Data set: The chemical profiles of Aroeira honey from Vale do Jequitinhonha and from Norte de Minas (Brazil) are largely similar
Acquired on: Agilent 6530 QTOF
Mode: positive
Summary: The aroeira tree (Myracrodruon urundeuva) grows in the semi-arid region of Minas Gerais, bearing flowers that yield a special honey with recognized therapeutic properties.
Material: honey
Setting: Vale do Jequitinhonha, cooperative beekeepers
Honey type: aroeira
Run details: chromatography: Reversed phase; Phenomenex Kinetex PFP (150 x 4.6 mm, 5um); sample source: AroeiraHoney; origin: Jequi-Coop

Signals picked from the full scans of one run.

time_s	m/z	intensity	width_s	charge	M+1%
628	151.074	1.4e3	11	-	-
628	274.103	1.2e3	4	-	-
628	261.042	1.2e3	5	-	-
628	241.039	1.2e3	4	-	-
628	533.215	1.1e3	4	-	-
628	215.124	1.1e3	10	-	-
629	167.059	2.6e3	7	-	-
629	138.088	1.8e3	6	-	-
629	219.061	1.6e3	4	-	-
629	328.141	1.6e3	5	-	-
629	309.122	1.5e3	4	-	-
629	393.110	1.7e3	6	-	-
629	387.161	1.5e3	8	-	-
629	109.070	1.3e3	6	-	-
629	148.075	1.2e3	3	-	-
629	243.938	1.2e3	13	-	-
629	377.216	1.1e3	5	-	-
630	195.032	3.2e3	7	-	-
630	209.153	2.3e3	5	-	-
630	539.266	1.1e3	5	-	-
631	200.059	2.3e3	10	-	-
631	374.196	2.2e3	4	-	-
631	201.122	1.4e3	5	-	-
631	125.094	1.4e3	11	-	-
631	547.201	1.1e3	6	-	-
631	407.126	1.1e3	11	-	-
631	285.120	1.9e3	13	-	-
631	167.034	1.2e3	10	-	-
632	355.126	3.1e3	6	-	-
632	249.145	2.0e3	7	-	-
632	181.068	1.5e3	7	-	-
632	249.108	1.1e3	6	-	-
632	199.063	2.8e3	5	-	-
632	318.158	1.3e3	7	-	-
632	345.152	1.2e3	11	-	-
633	487.214	2.9e3	4	1	30
633	323.138	1.2e3	8	-	-
633	311.102	3.9e3	5	-	-
633	197.048	3.3e3	5	-	-
633	323.132	1.2e3	5	-	-
633	181.075	1.1e3	6	-	-
634	376.128	1.6e3	5	-	-
634	241.137	1.3e3	4	-	-
634	483.179	1.3e3	5	-	-
634	517.178	1.1e3	3	-	-
634	179.140	2.6e3	25	-	-
634	217.104	2.0e3	6	-	-
634	369.146	2.0e3	7	-	-
634	371.165	1.9e3	4	-	-
634	427.149	1.7e3	5	-	-
634	265.023	1.6e3	9	-	-
634	369.061	1.1e3	30	-	-
635	281.089	3.2e3	4	-	-
635	382.146	1.2e3	24	-	-
635	165.090	1.1e3	21	-	-
636	245.077	1.5e3	2	-	-
636	371.160	2.3e3	6	-	-
636	111.042	1.7e3	9	-	-
636	161.058	1.6e3	9	-	-
636	279.158	1.4e3	27	-	-
636	289.124	1.3e3	7	-	-
636	273.180	1.3e3	8	-	-
637	297.237	2.9e3	15	-	-
637	133.098	1.5e3	5	-	-
637	179.069	1.1e3	5	-	-
637	315.153	3.3e3	6	-	-
637	427.106	2.7e3	3	-	-
637	173.078	2.7e3	8	-	-
637	225.013	1.7e3	4	-	-
637	519.145	1.7e3	4	-	-
637	365.111	1.6e3	4	-	-
637	293.128	1.3e3	7	-	-
637	268.113	1.1e3	14	-	-
638	269.074	3.5e3	2	-	-
638	240.992	3.1e3	4	-	-
638	302.993	2.1e3	4	-	-
638	391.077	2.0e3	3	-	-
638	460.273	1.9e3	4	-	-
638	529.173	1.8e3	5	-	-
638	150.088	1.6e3	5	-	-
638	220.986	1.5e3	5	-	-
638	106.039	1.4e3	4	-	-
638	299.154	1.2e3	4	-	-
638	190.999	1.1e3	3	-	-
638	261.040	1.1e3	4	-	-
638	167.067	4.6e3	5	-	-
638	177.019	4.5e3	4	-	-
638	189.048	4.0e3	5	-	-
638	401.103	3.0e3	2	1	29
638	256.963	2.2e3	4	-	-
638	266.992	1.8e3	3	-	-
638	175.004	1.6e3	4	-	-
638	483.173	1.2e3	16	-	-
638	313.171	1.1e3	5	-	-
639	335.097	2.4e3	9	-	-
639	371.125	2.4e3	4	-	-
639	414.269	1.8e3	38	-	-
639	303.145	1.7e3	11	-	-
639	307.147	1.1e3	9	-	-
639	345.151	3.8e3	7	-	-
639	517.222	2.3e3	6	-	-
639	303.171	1.3e3	7	-	-
639	364.127	1.2e3	6	-	-
639	126.963	1.1e3	7	-	-
640	943.991	2.1e3	7	-	-
640	327.141	1.9e3	6	-	-
640	261.121	1.8e3	19	-	-
640	441.295	1.2e3	14	-	-
640	437.167	1.2e3	9	-	-
640	105.032	1.2e3	19	-	-
640	210.123	2.4e3	21	-	-
640	114.088	1.3e3	7	-	-
641	379.098	2.7e3	8	1	29
641	213.063	1.4e3	7	-	-
641	455.179	4.9e3	5	1	31
641	263.086	2.8e3	4	-	-
641	393.188	1.4e3	3	-	-
641	341.263	1.3e3	2	-	-
642	120.078	2.6e3	13	-	-
642	401.171	2.3e3	7	-	-
642	351.130	1.5e3	5	-	-
642	348.121	1.3e3	14	-	-
642	237.106	1.3e3	9	-	-
642	547.330	1.1e3	5	-	-
642	219.057	5.2e3	3	-	-
642	281.031	5.1e3	5	1	15
642	151.072	3.7e3	6	-	-
642	135.041	3.4e3	10	-	-
642	161.057	3.3e3	6	-	-
642	105.067	3.1e3	13	-	-
642	265.052	3.0e3	5	-	-
642	135.077	2.6e3	4	-	-
642	409.175	2.3e3	5	-	-
642	123.076	1.9e3	10	-	-
642	391.282	1.7e3	13	-	-
642	120.052	1.7e3	4	-	-
642	303.139	1.6e3	4	-	-
642	564.360	1.4e3	5	-	-
642	221.088	1.4e3	4	-	-
642	108.055	1.2e3	4	-	-
642	353.301	1.2e3	20	-	-
642	513.177	1.1e3	4	-	-
642	286.973	1.1e3	3	-	-
643	329.168	3.7e3	12	-	-
643	179.068	3.5e3	4	-	-
643	383.121	3.4e3	5	-	-
643	453.083	2.4e3	2	-	-
643	118.038	2.3e3	3	-	-
643	627.171	1.9e3	3	-	-
643	324.133	1.5e3	5	-	-
643	103.052	1.4e3	10	-	-
643	255.025	1.3e3	6	-	-
643	190.042	1.1e3	6	-	-
643	415.123	1.1e3	3	-	-
643	134.069	3.3e3	4	-	-
643	393.295	2.7e3	26	1	25
643	109.009	2.0e3	4	-	-
643	333.001	1.9e3	4	-	-
643	292.985	1.5e3	5	-	-
643	107.046	1.4e3	5	-	-
643	204.977	1.2e3	10	-	-
643	533.215	1.2e3	5	-	-
643	220.092	1.2e3	4	-	-
643	137.961	1.1e3	18	-	-
644	119.046	1.9e3	5	-	-
644	365.104	1.8e3	8	-	-
644	415.096	1.3e3	5	-	-
644	349.178	1.1e3	8	-	-
644	149.054	2.6e3	5	-	-
644	245.078	1.1e3	5	-	-
645	285.121	3.5e3	26	-	-
645	120.041	1.8e3	4	-	-
645	223.090	1.5e3	10	-	-
645	103.050	1.4e3	6	-	-
645	330.171	1.2e3	19	-	-
645	189.062	2.2e3	5	-	-
645	131.064	2.0e3	5	-	-
646	158.056	5.0e3	4	1	15
646	176.068	2.9e3	5	-	-
646	295.184	2.1e3	5	-	-
646	373.180	1.8e3	6	-	-
646	260.018	1.6e3	4	-	-
646	280.094	1.4e3	4	-	-
646	186.147	1.2e3	7	-	-
646	331.175	1.1e3	8	-	-
646	371.123	2.2e3	5	1	33
646	198.049	1.6e3	5	-	-
647	363.130	5.0e3	4	1	33
647	214.015	1.4e3	4	-	-
647	346.126	1.4e3	6	-	-
647	249.137	1.3e3	7	-	-
647	531.192	1.1e3	13	-	-
647	165.051	2.8e3	8	-	-
647	547.197	2.1e3	14	-	-
647	375.187	1.2e3	3	-	-
647	152.900	1.1e3	5	-	-
648	371.164	4.2e3	9	-	-
648	138.099	1.1e3	5	-	-
648	123.096	2.9e3	33	-	-
648	244.120	1.3e3	8	-	-
